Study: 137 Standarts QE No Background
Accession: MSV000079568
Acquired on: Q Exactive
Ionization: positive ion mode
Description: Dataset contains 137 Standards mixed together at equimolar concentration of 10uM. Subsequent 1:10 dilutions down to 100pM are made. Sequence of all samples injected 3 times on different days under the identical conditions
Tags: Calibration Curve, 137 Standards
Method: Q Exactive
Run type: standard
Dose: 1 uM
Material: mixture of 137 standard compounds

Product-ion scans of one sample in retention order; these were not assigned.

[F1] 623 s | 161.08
120.0560 100
161.0823 98
93.0454 39
79.0298 30
121.0638 26
134.0714 16
119.0609 10
133.0654 6
95.0610 4
117.0701 3
96.0449 3
92.0501 3
108.0560 2

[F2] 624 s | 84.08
84.0451 100
84.0563 95
84.0641 42
84.0813 16

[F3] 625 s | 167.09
125.0825 100
167.0927 19
150.1028 10
109.0765 5
126.1029 3
149.0238 3
124.0875 3

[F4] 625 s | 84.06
84.0451 100
84.0563 88
84.0641 39
84.0814 11
83.0612 2

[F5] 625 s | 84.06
84.0451 100
84.0563 97
84.0641 49
84.0814 10
83.0613 1

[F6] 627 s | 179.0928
137.0824 100
179.0931 19
95.0610 17
120.0560 4
161.0826 3
138.1029 2
110.0717 2

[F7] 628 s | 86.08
86.0846 100
86.0799 64
86.0607 40
86.0436 32
85.0767 25
86.0374 6

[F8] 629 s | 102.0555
84.0817 100
91.0016 73
84.0539 67
85.0850 65
90.0019 64
78.8754 58

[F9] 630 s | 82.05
82.0534 100
82.0658 100
82.0488 65
81.0454 54

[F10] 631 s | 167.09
125.0825 100
167.0928 20
150.1027 10
109.0766 6
149.0233 4
124.0869 3
126.1030 3

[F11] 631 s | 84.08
84.0563 100
84.0451 91
84.0641 43
84.0814 15

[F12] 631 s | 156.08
110.0717 100
98.0480 22
139.0745 21
114.0670 11
97.0766 6
84.0562 2

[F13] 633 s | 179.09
137.0823 100
179.0929 18
95.0610 17
120.0560 3
161.0822 3
110.0718 3

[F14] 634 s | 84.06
84.0563 100
84.0451 93
84.0641 43
84.0813 11
83.0609 1

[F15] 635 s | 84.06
84.0451 100
84.0563 97
84.0641 46
84.0813 12

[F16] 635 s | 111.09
111.0921 100
88.0049 25
97.0101 10
94.0657 2
96.0561 1
96.0688 1
106.0156 1
93.0704 1
84.0814 1

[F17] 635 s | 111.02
88.0049 100
97.0101 36
94.0657 12
96.0561 5
96.0689 5
83.0610 4
78.9994 4
93.0705 3
84.0814 3
83.0498 3

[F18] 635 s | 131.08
88.0049 100
85.0767 92
97.0101 25
98.0481 24
115.9643 21
89.9405 9
107.9512 8
126.1073 4
80.0890 3
78.0231 3
75.0230 3

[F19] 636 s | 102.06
84.0532 100
84.0813 64
91.0012 64
85.0848 62
90.0014 43

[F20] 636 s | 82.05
82.0658 100
82.0532 99
82.0487 70
81.0454 39

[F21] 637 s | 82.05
82.0533 100
82.0487 56
80.0171 2

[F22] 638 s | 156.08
110.0717 100
98.0481 25
139.0741 24
114.0666 6
98.0969 4
156.0773 4
97.0765 4
139.1231 2
111.0921 2

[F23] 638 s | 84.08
84.0563 100
84.0451 89
84.0641 47
84.0814 15
83.0610 1

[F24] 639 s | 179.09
137.0823 100
95.0610 18
179.0929 17
138.1028 3
161.0824 3
120.0559 3
162.1026 3
110.0716 2

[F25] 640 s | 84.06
84.0451 100
84.0564 96
84.0645 48
84.0814 15
83.0611 1

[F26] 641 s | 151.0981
151.0980 100
111.0796 72
110.0717 37
107.0860 21
124.0872 12
134.0714 9
109.0764 9
84.0563 7
109.1016 6
83.0611 5
109.0653 5
123.0802 3
133.1013 2
93.0455 2
93.0705 2
95.0861 2
105.0704 2

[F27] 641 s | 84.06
84.0564 100
84.0451 91
84.0644 54
84.0813 16

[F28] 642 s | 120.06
105.0703 100
93.0454 65
79.0297 50
92.0583 11
91.0551 4
78.9310 3
107.9112 3
90.9568 2

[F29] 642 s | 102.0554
84.0531 100
84.0814 75
90.0012 51
100.0065 37

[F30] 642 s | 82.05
82.0532 100
82.0487 47
79.0930 6

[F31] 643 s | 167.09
125.0825 100
167.0929 21
150.1028 12
109.0765 5
149.0232 4
126.1027 3
124.0872 2

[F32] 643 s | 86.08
86.0846 100
86.0799 57
86.0436 40
86.0607 37
85.0767 23
86.0968 13
86.0375 8

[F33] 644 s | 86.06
86.0845 100
86.0799 66
86.0607 35
86.0436 34
85.0767 25
86.0375 7

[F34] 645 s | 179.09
137.0823 100
179.0928 19
95.0609 19
161.0826 3
120.0564 3
110.0716 2

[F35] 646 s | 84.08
84.0563 100
84.0451 94
84.0641 43
84.0814 14
83.0611 1

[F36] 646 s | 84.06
84.0563 100
84.0451 91
84.0641 45
84.0814 19
83.0607 1

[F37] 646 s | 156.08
110.0717 100
139.0743 27
98.0480 24
114.0665 9
97.0764 5

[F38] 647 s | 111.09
111.0921 100
88.0049 32
97.0101 13
94.0657 3
78.9995 2
96.0562 1
96.0687 1
83.0610 1
84.0815 1

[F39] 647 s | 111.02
88.0049 100
97.0101 30
94.0657 10
78.9997 6
96.0561 5
83.0610 4
96.0688 4
93.0703 4
84.0813 3

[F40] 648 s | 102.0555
84.0534 100
90.0013 73
84.0812 65
91.0011 53
102.0553 47

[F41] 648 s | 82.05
82.0658 100
82.0532 97
82.0487 50
81.0454 32

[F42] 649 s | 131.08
88.0049 100
85.0767 72
97.0100 27
98.0479 24
89.9405 18
115.9647 13
121.9668 6
78.9996 5
131.0838 4
116.9721 3
107.9510 3
87.0361 3

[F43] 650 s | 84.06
84.0562 100
84.0451 83
84.0640 42
84.0814 16

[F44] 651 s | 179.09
137.0824 100
95.0610 16
179.0929 15
120.0559 3
110.0715 2
161.0831 2

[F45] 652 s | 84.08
84.0563 100
84.0451 87
84.0642 55
84.0814 14

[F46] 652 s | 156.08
110.0718 100
139.0742 30
98.0480 29
114.0668 9
97.0767 4
98.0966 2

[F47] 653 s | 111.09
111.0921 100
88.0049 34
97.0101 14
94.0657 3
106.0155 1
96.0687 1
96.0562 1
83.0611 1
84.0815 1
93.0705 1

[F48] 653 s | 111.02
88.0049 100
97.0100 33
94.0657 12
78.9995 6
96.0561 4
96.0688 4
84.0814 4
93.0704 3
83.0612 2
82.0660 2

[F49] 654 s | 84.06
84.0564 100
84.0451 92
84.0644 63
84.0813 18
83.0611 1

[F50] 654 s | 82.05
82.0533 100
82.0487 50
79.1105 3

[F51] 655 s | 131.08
88.0049 100
85.0767 70
97.0100 33
115.9644 13
98.0481 13
89.9406 11
107.9509 5
98.0846 3
116.9723 3
78.9996 2

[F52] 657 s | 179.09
137.0823 100
179.0929 19
95.0609 16
120.0558 3
161.0827 3
110.0718 2

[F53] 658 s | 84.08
84.0451 100
84.0563 97
84.0641 47
84.0814 14

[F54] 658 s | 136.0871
136.0871 100
95.0610 47
109.0765 35
96.0688 23
83.0613 4
119.0605 3
93.0453 3
107.0614 2
108.0559 2

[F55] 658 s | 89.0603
87.0045 100
77.9995 24
89.0602 12
84.0036 6

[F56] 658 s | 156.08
110.0717 100
98.0480 14
139.0740 13
114.0665 7
97.0764 5
156.0773 4

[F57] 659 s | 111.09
111.0921 100
88.0049 29
97.0100 12
94.0656 3
96.0562 2
78.9995 2
83.0611 1
96.0687 1
84.0814 1
93.0704 1

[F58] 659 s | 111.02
88.0049 100
97.0101 31
94.0657 11
96.0689 5
78.9996 4
96.0560 4
83.0610 4
93.0705 4
84.0815 3
82.0658 3

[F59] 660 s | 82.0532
82.0533 100
82.0658 97
82.0487 90
81.0454 49

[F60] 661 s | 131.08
88.0049 100
85.0767 49
97.0102 27
115.9646 16
98.0479 14
89.9406 11
107.9510 5
121.9663 4
116.9723 4
78.9999 2

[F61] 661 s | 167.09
125.0825 100
167.0928 20
150.1027 13
109.0765 6
126.1027 4
149.0236 3
85.0766 3
124.0873 3

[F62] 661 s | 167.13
125.0824 100
167.1294 10
150.1027 7
109.0765 5
149.0237 3
126.1030 2

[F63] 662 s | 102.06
84.0812 100
85.0848 58

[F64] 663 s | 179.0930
137.0824 100
95.0610 17
179.0929 16
120.0562 3
161.0826 2
110.0718 2

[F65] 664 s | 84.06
84.0564 100
84.0451 84
84.0644 54
84.0814 17
83.0616 1

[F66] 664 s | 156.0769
110.0718 100
98.0480 27
139.0743 25
114.0668 8

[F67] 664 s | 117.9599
76.9337 100
100.1125 60
94.9441 40
117.9599 35
76.0596 9
86.0437 8
78.0468 6
75.9186 6

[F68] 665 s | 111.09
111.0921 100
88.0049 43
97.0101 14
94.0658 3
96.0564 1
78.9997 1
93.0702 1
84.0815 1

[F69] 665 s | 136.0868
136.0871 100
95.0610 46
109.0766 27
96.0687 22
119.0609 6
83.0611 3
108.0893 2
107.0862 2
107.0608 2
81.0454 1
94.0654 1
117.9599 1

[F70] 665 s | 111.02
88.0049 100
97.0101 31
94.0657 9
78.9995 5
96.0562 4
96.0688 3
93.0702 3
83.0610 3
84.0816 2

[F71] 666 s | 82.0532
82.0533 100
82.0658 80
82.0487 45
81.0454 38

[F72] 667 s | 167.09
125.0825 100
167.0929 20
150.1029 9
109.0764 5
126.1028 3
149.0232 3
124.0874 3

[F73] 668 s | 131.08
88.0049 100
85.0767 52
97.0102 39
115.9645 21
98.0480 15
89.9407 13
107.9510 11
116.9723 4
121.9665 3
98.0847 2
87.0921 2
78.9994 2

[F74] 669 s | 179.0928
137.0824 100
95.0610 18
179.0929 17
120.0561 3
161.0824 2
110.0715 2
